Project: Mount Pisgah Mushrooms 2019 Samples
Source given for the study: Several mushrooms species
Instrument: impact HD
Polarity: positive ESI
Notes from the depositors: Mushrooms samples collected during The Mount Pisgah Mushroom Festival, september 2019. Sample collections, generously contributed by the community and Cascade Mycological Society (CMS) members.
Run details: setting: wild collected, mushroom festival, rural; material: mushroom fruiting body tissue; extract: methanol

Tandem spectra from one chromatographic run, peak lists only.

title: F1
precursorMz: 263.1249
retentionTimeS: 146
masses: [121.0594, 120.0552, 117.0471, 116.0445, 103.0270, 70.0338]
heights: [7, 100, 2, 25, 11, 8]

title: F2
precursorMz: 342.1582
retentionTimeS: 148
masses: [272.1546, 259.1276, 239.1361, 235.1015, 226.1413, 211.0947, 210.0345, 171.1361, 170.1326, 169.0754, 159.0547, 156.0564, 154.0039, 136.0401, 129.0770, 120.0552, 116.0457, 112.0609, 110.0449, 86.0678, 84.0495, 70.0323]
heights: [5, 4, 5, 5, 8, 6, 11, 12, 100, 5, 6, 7, 7, 5, 10, 9, 5, 5, 13, 16, 7, 14]

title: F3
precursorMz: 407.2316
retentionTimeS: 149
masses: [389.2153, 371.2084, 354.1999, 353.1969, 324.1878, 323.1856, 262.0676, 240.1064, 231.1272, 230.1232, 212.1117, 210.0947, 196.1148, 194.0992, 168.0802, 165.0879, 164.0855, 129.0779, 128.0808, 120.0542, 96.0162, 86.0667]
heights: [8, 24, 7, 22, 17, 95, 14, 8, 13, 100, 29, 23, 21, 16, 11, 11, 69, 8, 9, 15, 10, 25]

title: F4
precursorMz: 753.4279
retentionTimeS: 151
masses: [753.4264, 735.4194, 640.3582, 639.3572, 510.2820, 509.2784, 490.2885, 489.2887, 395.2065, 376.2183, 375.2164, 359.2087, 357.2034, 265.1263, 247.1143, 245.1338, 226.1016, 217.1375, 131.0572, 114.0297, 113.0443, 86.0306]
heights: [100, 4, 2, 5, 8, 29, 5, 19, 5, 4, 15, 2, 5, 21, 6, 8, 4, 5, 24, 5, 3, 7]

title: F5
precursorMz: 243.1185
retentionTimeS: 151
masses: [229.0729, 228.0612, 225.0816, 215.0922, 197.1079, 188.0648, 187.0557, 162.9791, 144.9735, 139.0078, 132.0799, 129.0422, 120.0555, 110.0431, 105.0410, 92.0277, 87.0674, 86.0669, 84.0149]
heights: [4, 11, 4, 14, 20, 4, 9, 4, 4, 6, 21, 6, 5, 4, 4, 4, 4, 57, 100]

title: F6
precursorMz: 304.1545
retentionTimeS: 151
masses: [287.1272, 244.1463, 205.0783, 188.0516, 170.0388, 162.0294, 160.0694, 159.0703, 146.0367, 144.0576, 143.0945, 142.0422, 136.0527, 133.0608, 132.0566, 130.0410, 129.0781, 120.0544, 110.0440, 98.0329, 84.0509, 72.0498]
heights: [6, 4, 4, 53, 20, 4, 6, 100, 17, 36, 5, 9, 4, 4, 42, 22, 4, 5, 4, 4, 3, 7]

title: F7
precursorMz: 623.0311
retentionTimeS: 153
masses: [623.0314, 558.0159, 541.0098, 540.0036, 477.9847, 475.9902, 457.9775, 455.9832, 415.9673, 413.9706, 393.9637, 353.9475, 351.9522, 331.9442, 289.9297]
heights: [100, 22, 8, 80, 30, 14, 5, 14, 12, 11, 18, 4, 6, 9, 5]

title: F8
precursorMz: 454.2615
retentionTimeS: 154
masses: [452.2495, 452.2102, 327.1998, 326.1963, 231.0799, 230.1421, 229.1390, 226.1027, 213.1074, 197.0756, 195.0942, 169.1117, 167.0967, 129.0774, 129.0418, 126.0288, 120.0547, 116.0456, 110.0450, 86.0664, 70.0328]
heights: [2, 3, 15, 72, 2, 14, 100, 4, 3, 3, 4, 2, 3, 3, 4, 4, 5, 2, 5, 3, 12]

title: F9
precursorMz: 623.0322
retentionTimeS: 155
masses: [623.0318, 558.0165, 541.0060, 540.0034, 477.9848, 475.9905, 457.9815, 455.9828, 415.9655, 413.9704, 393.9630, 351.9530, 331.9443, 329.9474, 289.9305, 269.9241]
heights: [100, 24, 9, 82, 30, 17, 4, 13, 11, 11, 17, 8, 10, 4, 6, 4]

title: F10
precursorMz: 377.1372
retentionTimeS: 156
masses: [377.1371, 359.1293, 245.0786, 244.0763, 243.0725, 236.1598, 216.0590, 200.0638, 198.0493, 173.0702, 172.0665, 129.0785, 120.0544, 110.0445]
heights: [37, 4, 2, 13, 100, 3, 10, 7, 6, 3, 20, 4, 2, 4]

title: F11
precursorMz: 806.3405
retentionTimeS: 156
masses: [806.3397, 804.3416, 563.1974, 562.1902, 546.1829, 545.1823, 544.1813, 543.1983, 542.1956, 527.1522, 517.1910, 516.1837, 514.2009]
heights: [66, 4, 3, 8, 5, 31, 100, 6, 17, 3, 5, 21, 3]

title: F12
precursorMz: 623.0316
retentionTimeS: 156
masses: [623.0316, 558.0150, 541.0032, 540.0032, 477.9855, 475.9895, 457.9774, 455.9823, 415.9680, 413.9706, 393.9649, 351.9494, 331.9438, 289.9323]
heights: [100, 24, 7, 82, 28, 16, 5, 14, 10, 12, 15, 7, 9, 5]

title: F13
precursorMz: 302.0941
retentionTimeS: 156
masses: [285.1091, 197.0459, 170.0384, 160.0721, 160.0549, 159.0699, 153.0141, 150.9988, 144.0557, 142.0424, 137.0362, 133.0601, 132.0560, 130.0401, 129.0792, 125.0473, 123.0001, 119.0260, 116.0435, 114.0291, 105.0430, 70.0340]
heights: [3, 4, 16, 11, 3, 100, 9, 4, 8, 8, 7, 3, 29, 13, 5, 3, 9, 4, 7, 6, 3, 8]

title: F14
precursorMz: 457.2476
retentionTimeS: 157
masses: [454.2343, 453.2292, 375.2161, 358.1869, 326.1956, 263.1475, 242.0992, 239.0878, 229.1378, 228.1171, 226.1014, 209.0750, 181.0770, 131.0572, 116.0447, 115.0493, 114.0286, 97.0362, 86.0673, 86.0287, 70.0334, 69.0378]
heights: [32, 72, 38, 45, 82, 38, 57, 60, 85, 47, 88, 94, 40, 90, 34, 100, 46, 59, 38, 36, 48, 68]

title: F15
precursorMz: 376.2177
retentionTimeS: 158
masses: [376.2177, 357.2045, 313.2005, 310.2006, 263.1449, 245.1335, 244.1142, 243.1300, 227.1225, 226.1023, 217.1371, 149.0689, 132.0591, 131.0571, 116.0454, 115.0494, 114.0288, 113.0446, 97.0369, 86.0305, 79.0236, 69.0381]
heights: [9, 11, 9, 8, 16, 16, 9, 8, 8, 11, 10, 21, 7, 100, 8, 9, 27, 9, 14, 37, 7, 10]

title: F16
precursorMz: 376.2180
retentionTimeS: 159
masses: [376.2195, 357.2063, 356.2106, 313.1996, 310.1985, 263.1474, 245.1359, 227.1218, 226.1037, 217.1355, 215.1212, 200.1093, 149.0704, 131.0569, 116.0452, 115.0486, 114.0289, 113.0441, 97.0369, 86.0305, 84.0513, 69.0376]
heights: [12, 9, 9, 10, 14, 15, 14, 9, 11, 7, 14, 8, 18, 100, 12, 13, 30, 10, 22, 45, 9, 14]

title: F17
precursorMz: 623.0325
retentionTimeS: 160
masses: [623.0317, 558.0136, 541.0084, 540.0035, 478.9822, 477.9856, 475.9904, 457.9806, 455.9822, 415.9662, 413.9707, 393.9639, 351.9500, 331.9431, 289.9300]
heights: [100, 25, 9, 84, 4, 30, 13, 5, 12, 11, 11, 15, 5, 8, 5]

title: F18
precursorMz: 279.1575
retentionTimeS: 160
masses: [234.1292, 166.0640, 164.0503, 161.0417, 149.0411, 148.0510, 131.0310, 123.0187, 120.0547, 110.0444, 105.0432, 103.0275, 87.0691, 86.0669, 84.0519, 81.0391, 69.0389]
heights: [4, 12, 2, 3, 2, 2, 2, 2, 47, 4, 2, 2, 5, 100, 2, 3, 7]

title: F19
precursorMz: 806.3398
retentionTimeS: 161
masses: [806.3391, 804.3467, 561.2136, 560.2110, 546.1866, 545.1816, 544.1808, 542.1893, 517.1870, 516.1839, 514.1945]
heights: [54, 5, 4, 8, 5, 24, 100, 8, 7, 28, 2]

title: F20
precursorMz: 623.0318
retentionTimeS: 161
masses: [623.0322, 558.0155, 541.0060, 540.0040, 477.9850, 475.9894, 457.9791, 455.9821, 415.9653, 413.9710, 393.9624, 351.9517, 331.9431, 290.9170, 289.9317]
heights: [100, 25, 8, 85, 32, 16, 5, 14, 9, 11, 17, 7, 7, 4, 4]

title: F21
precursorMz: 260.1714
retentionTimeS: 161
masses: [242.1611, 214.1626, 198.1663, 197.1560, 196.1508, 147.0614, 146.0582, 128.0457, 127.0867, 116.0450, 110.0333, 100.0478, 99.0530, 99.0162, 98.0683, 98.0325, 88.0101, 84.0512, 83.0391, 82.0353, 71.0539, 70.0335]
heights: [5, 7, 3, 3, 31, 3, 60, 100, 20, 12, 11, 46, 13, 3, 11, 5, 74, 45, 3, 45, 4, 11]

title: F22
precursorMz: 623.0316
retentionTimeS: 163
masses: [623.0308, 558.0153, 541.0064, 540.0038, 477.9854, 475.9898, 457.9774, 455.9822, 415.9667, 413.9703, 393.9639, 351.9498, 331.9444]
heights: [100, 25, 10, 79, 30, 16, 6, 14, 12, 11, 14, 8, 8]

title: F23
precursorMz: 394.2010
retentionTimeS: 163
masses: [394.1998, 263.1548, 262.1523, 136.0378, 129.0773, 127.0870, 120.0552, 110.0450]
heights: [4, 17, 100, 26, 3, 3, 3, 3]

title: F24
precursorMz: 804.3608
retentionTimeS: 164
masses: [804.3608, 802.3651, 561.2146, 560.2133, 544.2073, 543.2046, 542.2015, 541.2085, 540.2058, 525.1754, 515.2084, 514.2060]
heights: [55, 4, 3, 9, 6, 29, 100, 2, 7, 3, 5, 20]

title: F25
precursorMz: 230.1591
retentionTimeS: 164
masses: [184.1521, 154.9827, 137.0358, 128.0857, 118.0480, 116.0441, 99.0360, 98.0319, 87.0150, 86.0301, 70.0328, 69.0003, 68.0181]
heights: [3, 2, 2, 2, 2, 21, 5, 100, 33, 5, 15, 4, 3]

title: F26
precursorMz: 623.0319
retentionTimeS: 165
masses: [623.0323, 558.0154, 541.0055, 540.0035, 477.9844, 475.9899, 455.9825, 415.9662, 413.9720, 393.9632, 351.9496, 331.9434, 290.9142, 289.9320]
heights: [100, 25, 8, 80, 30, 15, 15, 8, 7, 14, 4, 8, 4, 4]

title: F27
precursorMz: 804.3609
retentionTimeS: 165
masses: [804.3607, 802.3649, 561.2150, 560.2123, 544.2079, 543.2042, 542.2016, 540.2038, 525.1747, 515.2081, 514.2050, 512.2112, 255.0638]
heights: [43, 3, 3, 9, 5, 29, 100, 7, 3, 7, 23, 2, 2]

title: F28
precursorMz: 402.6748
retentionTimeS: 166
masses: [386.2470, 380.1159, 352.1237, 282.0463, 279.0262, 271.0599, 269.0411, 263.1471, 256.0546, 255.0646, 254.0489, 253.0488, 252.0309, 238.0393, 236.0246, 184.9907, 131.0567, 114.0299, 97.0373, 86.0676, 79.0242, 69.0382]
heights: [37, 28, 42, 38, 24, 31, 27, 33, 65, 100, 36, 47, 42, 25, 27, 24, 39, 38, 43, 27, 27, 43]

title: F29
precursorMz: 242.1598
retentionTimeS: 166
masses: [187.0541, 129.0505, 128.0461, 101.0508, 100.0478, 70.0329]
heights: [4, 6, 100, 7, 83, 10]

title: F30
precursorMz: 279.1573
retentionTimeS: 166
masses: [166.0636, 156.0585, 132.9383, 129.0774, 121.0580, 120.0550, 110.0455, 109.0380, 105.0437, 104.0314, 103.0278, 93.0414, 91.0248, 86.0670, 84.0522, 70.0340]
heights: [4, 2, 2, 2, 7, 100, 4, 2, 2, 2, 12, 3, 5, 20, 2, 2]

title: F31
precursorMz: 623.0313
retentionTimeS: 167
masses: [623.0315, 558.0159, 541.0060, 540.0037, 477.9839, 475.9897, 457.9792, 455.9835, 415.9651, 413.9702, 393.9630, 351.9489, 331.9438, 289.9296]
heights: [100, 24, 9, 82, 30, 17, 6, 16, 11, 12, 17, 6, 11, 6]

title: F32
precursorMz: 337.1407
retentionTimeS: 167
masses: [337.1405, 320.1324, 319.1292, 276.1214, 258.1096, 154.0191, 154.0032, 153.0184, 149.0732, 135.9899, 131.0611, 121.0750, 110.0079, 107.0587, 93.0413, 79.0238]
heights: [12, 4, 27, 3, 4, 5, 6, 100, 3, 13, 3, 5, 5, 2, 3, 2]

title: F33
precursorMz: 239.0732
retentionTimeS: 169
masses: [239.0726, 237.1814, 215.0990, 192.0828, 169.0762, 163.0363, 159.0572, 148.9941, 147.0614, 136.0540, 132.9374, 128.0481, 123.0646, 105.0411, 93.0442, 81.0398]
heights: [100, 10, 5, 6, 23, 5, 5, 7, 6, 5, 6, 5, 5, 5, 7, 8]

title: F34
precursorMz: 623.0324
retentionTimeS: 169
masses: [623.0316, 558.0151, 541.0038, 540.0037, 477.9854, 475.9884, 457.9796, 455.9822, 415.9654, 413.9722, 393.9630, 351.9507, 331.9430, 289.9301, 269.9232]
heights: [100, 25, 7, 83, 30, 17, 5, 16, 10, 9, 14, 7, 9, 4, 4]

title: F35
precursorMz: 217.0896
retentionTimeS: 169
masses: [217.0891, 187.9699, 173.1165, 173.0603, 156.0501, 155.0479, 137.0357, 129.0272, 128.0538, 127.0512, 127.0068, 113.0332, 112.0194, 111.0179, 101.0322, 99.0157, 89.0292, 84.9294, 83.0190]
heights: [9, 2, 2, 49, 5, 100, 6, 4, 2, 18, 3, 27, 5, 78, 15, 5, 2, 3, 54]

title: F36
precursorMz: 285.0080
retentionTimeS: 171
masses: [253.1660, 252.1561, 215.0416, 199.0829, 183.0594, 168.0819, 156.9943, 155.9890, 152.0266, 131.9880, 129.9932, 129.0781, 120.0585, 120.0281, 110.0385, 109.0199, 108.0173, 107.0205, 92.0205, 86.0666, 70.0351, 65.0057]
heights: [4, 9, 4, 3, 5, 4, 8, 67, 5, 4, 11, 7, 4, 5, 8, 6, 100, 4, 73, 7, 4, 7]

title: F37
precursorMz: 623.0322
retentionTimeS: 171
masses: [623.0314, 558.0151, 541.0077, 540.0037, 477.9842, 475.9885, 457.9787, 455.9813, 415.9675, 413.9708, 393.9640, 351.9488, 331.9445, 290.9133, 289.9303]
heights: [100, 26, 10, 89, 32, 19, 5, 15, 11, 10, 18, 9, 9, 5, 6]

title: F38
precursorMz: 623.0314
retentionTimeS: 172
masses: [623.0323, 558.0154, 541.0071, 540.0037, 478.9818, 477.9851, 475.9875, 457.9797, 455.9838, 415.9644, 413.9706, 393.9631, 353.9446, 351.9523, 331.9428]
heights: [100, 29, 7, 84, 4, 34, 15, 5, 13, 10, 10, 18, 6, 5, 9]

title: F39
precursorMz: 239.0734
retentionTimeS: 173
masses: [220.1192, 196.1510, 180.1548, 165.0425, 150.0682, 146.0560, 130.9785, 128.0452, 127.0871, 121.0363, 120.0560, 109.0373, 105.0446, 100.0481, 99.0514, 98.0675, 84.0511, 82.0351, 81.0394, 80.0197, 72.0501, 71.0526]
heights: [3, 29, 11, 3, 6, 4, 5, 34, 15, 5, 10, 6, 3, 18, 20, 10, 30, 100, 7, 5, 4, 5]

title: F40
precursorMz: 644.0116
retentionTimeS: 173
masses: [642.3101, 428.2444, 411.2347, 410.2325, 400.2495, 382.2365, 329.1725, 315.1587, 312.1605, 311.1598, 301.1740, 297.1439, 254.1375, 240.1194, 229.1416, 228.1179, 216.1245, 215.1211, 213.1056, 171.0914, 143.0932, 129.0776]
heights: [8, 42, 9, 42, 24, 20, 13, 24, 10, 40, 8, 15, 9, 11, 10, 12, 10, 100, 8, 26, 12, 10]

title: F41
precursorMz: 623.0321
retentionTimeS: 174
masses: [623.0309, 558.0145, 541.0066, 540.0032, 478.9790, 477.9859, 475.9897, 457.9795, 455.9828, 415.9653, 413.9715, 393.9637, 351.9511, 331.9428, 290.9162, 289.9319]
heights: [100, 26, 7, 75, 4, 26, 13, 5, 12, 11, 8, 13, 5, 7, 4, 4]

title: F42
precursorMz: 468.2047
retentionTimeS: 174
masses: [337.1581, 336.1557, 319.1473, 318.1463, 300.1341, 293.1350, 292.1291, 275.1163, 274.1178, 256.1044, 215.1199, 152.0343, 129.0793, 123.0566, 120.0553, 86.0672]
heights: [20, 100, 6, 24, 8, 6, 26, 3, 19, 8, 5, 18, 3, 7, 3, 5]

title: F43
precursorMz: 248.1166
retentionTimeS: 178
masses: [161.0584, 160.0646, 159.0620, 127.0869, 122.0020, 109.0740, 107.0583, 104.9732, 99.0534, 97.0736, 88.9764, 75.9905, 71.0540, 67.0225]
heights: [4, 7, 100, 8, 3, 14, 4, 2, 3, 5, 13, 3, 3, 3]

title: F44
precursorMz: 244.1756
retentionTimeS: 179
masses: [198.1647, 187.0556, 159.0623, 130.0622, 127.0881, 109.0741, 104.9732, 102.0635, 97.0716, 85.0555, 84.0510, 82.0367, 72.0497]
heights: [7, 3, 23, 54, 2, 3, 2, 60, 2, 4, 100, 3, 8]

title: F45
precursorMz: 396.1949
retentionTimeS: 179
masses: [396.1953, 394.2148, 376.2077, 365.1750, 364.1684, 346.1579, 318.1574, 300.1460, 210.0529, 209.0455, 208.0427, 178.0669, 171.0961, 163.0359, 162.0338, 155.0616, 144.0228, 136.0387, 120.0570, 110.0445, 95.0572, 84.0519]
heights: [13, 7, 4, 5, 22, 6, 17, 6, 5, 7, 100, 4, 3, 6, 43, 3, 9, 5, 4, 5, 8, 5]

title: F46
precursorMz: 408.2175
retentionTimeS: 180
masses: [408.2201, 277.1722, 276.1688, 244.1405, 142.1078, 141.1041, 136.0513, 136.0384, 120.0553, 109.0737]
heights: [10, 10, 81, 6, 11, 100, 5, 4, 5, 9]

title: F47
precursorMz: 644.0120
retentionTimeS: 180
masses: [644.0072, 642.3139, 641.2565, 484.2444, 416.2125, 415.2087, 386.1957, 326.1971, 316.1436, 312.1457, 301.1071, 300.1040, 284.1102, 255.1184, 243.1192, 230.1409, 229.1387, 227.1243, 183.1309, 155.0605, 129.0775, 70.0328]
heights: [35, 12, 14, 10, 14, 12, 17, 11, 11, 10, 11, 10, 16, 14, 9, 13, 100, 10, 10, 14, 11, 10]

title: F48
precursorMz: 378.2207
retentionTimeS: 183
masses: [378.2175, 360.2061, 343.1991, 342.1961, 314.2001, 249.1261, 248.1254, 230.1134, 229.1371, 195.0690, 185.0769, 171.0455, 167.0718, 160.0711, 159.0688, 134.0690, 129.0744, 120.0557, 110.0440, 105.0422, 86.0683, 70.0326]
heights: [100, 15, 5, 27, 17, 6, 28, 11, 8, 8, 7, 5, 9, 5, 7, 7, 5, 16, 5, 42, 10, 7]

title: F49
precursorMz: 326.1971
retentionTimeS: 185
masses: [326.1980, 295.1735, 294.1680, 276.1588, 267.1757, 266.1730, 199.1153, 196.1147, 184.1124, 167.0860, 166.0993, 158.0957, 156.0795, 149.0736, 131.0610, 128.0566, 121.0762, 110.0447, 109.0478, 107.0592, 93.0399, 79.0231]
heights: [18, 12, 100, 8, 10, 48, 8, 3, 5, 5, 3, 3, 5, 13, 7, 13, 8, 4, 8, 12, 3, 3]

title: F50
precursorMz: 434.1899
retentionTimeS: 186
masses: [359.1545, 288.1322, 287.1301, 233.0429, 202.1078, 187.0336, 184.0964, 179.0284, 162.0009, 161.0588, 160.0653, 159.0621, 143.9886, 142.0085, 130.0259, 129.0412, 127.0870, 115.9911, 109.0744, 99.0528, 84.0144, 75.9909]
heights: [9, 3, 23, 8, 16, 3, 4, 23, 23, 4, 9, 100, 6, 3, 5, 4, 17, 4, 5, 5, 3, 8]

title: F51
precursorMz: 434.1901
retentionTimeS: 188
masses: [359.1508, 287.1281, 233.0430, 205.0796, 202.1095, 188.0520, 184.0911, 179.0564, 179.0302, 162.0003, 161.0598, 160.0629, 159.0617, 142.0079, 130.0241, 129.0774, 127.0858, 120.0556, 110.0446, 105.0439, 86.0663, 75.9924]
heights: [12, 32, 16, 10, 16, 9, 11, 8, 22, 23, 8, 12, 100, 9, 9, 6, 15, 7, 13, 8, 18, 9]

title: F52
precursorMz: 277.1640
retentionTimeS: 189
masses: [243.1613, 229.1836, 197.1545, 196.1501, 161.0780, 160.0759, 129.0502, 128.0904, 128.0454, 127.0870, 120.0543, 101.0518, 100.0483, 99.0518, 98.0693, 89.0129, 88.0102, 85.0539, 84.0512, 83.0378, 82.0352, 73.0333]
heights: [27, 15, 90, 28, 19, 21, 71, 42, 100, 41, 15, 14, 36, 23, 25, 14, 58, 18, 37, 27, 55, 22]

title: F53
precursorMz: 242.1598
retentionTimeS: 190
masses: [242.1586, 215.0892, 196.1518, 187.0558, 182.1335, 180.1519, 128.0455, 127.0869, 110.0415, 109.0731, 105.0424, 100.0496, 99.0519, 99.0150, 98.0672, 85.0533, 84.0514, 82.0356, 81.0389, 72.0491, 71.0540, 70.0335]
heights: [16, 9, 68, 23, 31, 13, 67, 59, 11, 7, 9, 35, 31, 12, 44, 7, 64, 100, 11, 11, 9, 15]

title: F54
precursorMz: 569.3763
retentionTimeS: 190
masses: [318.1544, 297.1745, 296.1714, 265.1471, 264.1451, 229.1385, 229.0998, 221.1529, 220.1510, 201.1089, 182.0588, 86.0673]
heights: [5, 16, 100, 2, 16, 7, 6, 8, 49, 2, 4, 2]

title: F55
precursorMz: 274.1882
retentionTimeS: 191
masses: [242.1602, 228.1789, 197.1540, 196.1515, 160.0747, 154.1357, 129.0491, 128.0458, 127.0871, 114.0650, 110.0327, 109.0742, 100.0478, 99.0524, 99.0156, 98.0687, 88.0106, 84.0505, 82.0352, 73.0334, 71.0538, 70.0328]
heights: [13, 10, 6, 53, 12, 4, 4, 93, 53, 4, 12, 4, 36, 32, 4, 31, 66, 62, 100, 40, 12, 10]

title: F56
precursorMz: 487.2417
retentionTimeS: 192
masses: [487.2413, 485.3005, 484.2975, 440.3017, 439.2924, 438.2912, 368.1639, 357.1729, 291.1597, 269.1425, 229.1367, 197.1141, 156.0553, 136.0526, 129.0776, 127.0260, 112.0597, 111.0481, 110.0456, 95.0582, 86.0669, 84.0517]
heights: [100, 46, 99, 9, 7, 30, 4, 12, 4, 4, 4, 5, 19, 4, 5, 6, 7, 6, 22, 6, 6, 5]

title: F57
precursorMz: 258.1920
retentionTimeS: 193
masses: [212.1823, 171.1289, 145.0795, 144.0785, 117.0859, 116.0809, 99.0719, 98.0683, 88.0094, 86.0673, 69.0378]
heights: [6, 2, 2, 40, 3, 67, 7, 100, 19, 8, 7]

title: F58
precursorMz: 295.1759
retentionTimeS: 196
masses: [295.1756, 247.0705, 238.1660, 229.0610, 206.0967, 199.1326, 167.0014, 163.0911, 157.0809, 150.0676, 149.0733, 137.0726, 137.0414, 136.0362, 131.0623, 110.0447, 95.0565, 95.0207, 93.0416, 86.0651, 83.0567, 81.0402]
heights: [100, 6, 8, 4, 5, 5, 5, 6, 5, 4, 6, 5, 5, 7, 6, 6, 8, 8, 5, 4, 6, 13]

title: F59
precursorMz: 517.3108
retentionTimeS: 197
masses: [517.3070, 515.2964, 514.2816, 500.2961, 499.3003, 498.2801, 497.2753, 382.2124, 376.1334, 357.1563, 341.1694, 311.1270, 275.0649, 257.0557, 239.0387, 188.0504, 159.0675, 136.0515, 129.0770, 120.0560, 116.0442, 102.0264]
heights: [96, 100, 12, 7, 13, 7, 8, 6, 7, 6, 7, 6, 6, 11, 9, 6, 7, 8, 8, 9, 8, 6]

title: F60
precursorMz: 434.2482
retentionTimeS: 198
masses: [434.2478, 416.2365, 350.2205, 349.2115, 348.2077, 332.2108, 331.1989, 330.1959, 313.1918, 303.2006, 302.1978, 276.1531, 246.1333, 239.1071, 220.1132, 159.0665, 87.0136]
heights: [100, 1, 1, 5, 25, 1, 2, 8, 1, 1, 1, 1, 1, 1, 1, 1, 2]

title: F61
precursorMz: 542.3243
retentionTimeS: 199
masses: [500.3317, 499.3358, 498.3329, 496.3126, 437.2443, 421.2436, 403.2330, 249.1286, 187.0765, 186.0847, 185.0786, 145.0202, 127.0083, 125.9992, 120.0558]
heights: [8, 29, 79, 2, 4, 9, 4, 5, 4, 19, 100, 5, 35, 3, 2]

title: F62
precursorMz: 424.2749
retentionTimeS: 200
masses: [424.2755, 422.2476, 406.2540, 379.2726, 378.2666, 271.1760, 270.1724, 261.1463, 252.1591, 249.1507, 226.1390, 209.1131, 157.0602, 156.0546, 121.0748, 121.0380, 120.0561, 112.0608, 111.0491, 110.0445, 95.0302, 86.0671]
heights: [100, 13, 4, 7, 42, 4, 18, 6, 7, 5, 5, 5, 5, 32, 4, 5, 12, 8, 8, 46, 4, 5]

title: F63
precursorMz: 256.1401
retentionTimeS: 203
masses: [254.1746, 198.1038, 142.0272, 140.0232, 139.0259, 131.0292, 130.0251, 127.0866, 121.0141, 115.0303, 114.0284, 110.0445, 109.0741, 108.0589, 105.0427, 98.9585, 96.0172, 95.0302, 88.0108, 85.0184, 84.0145, 68.0179]
heights: [2, 4, 15, 2, 3, 3, 100, 20, 5, 4, 25, 4, 9, 2, 5, 2, 2, 3, 3, 4, 63, 7]
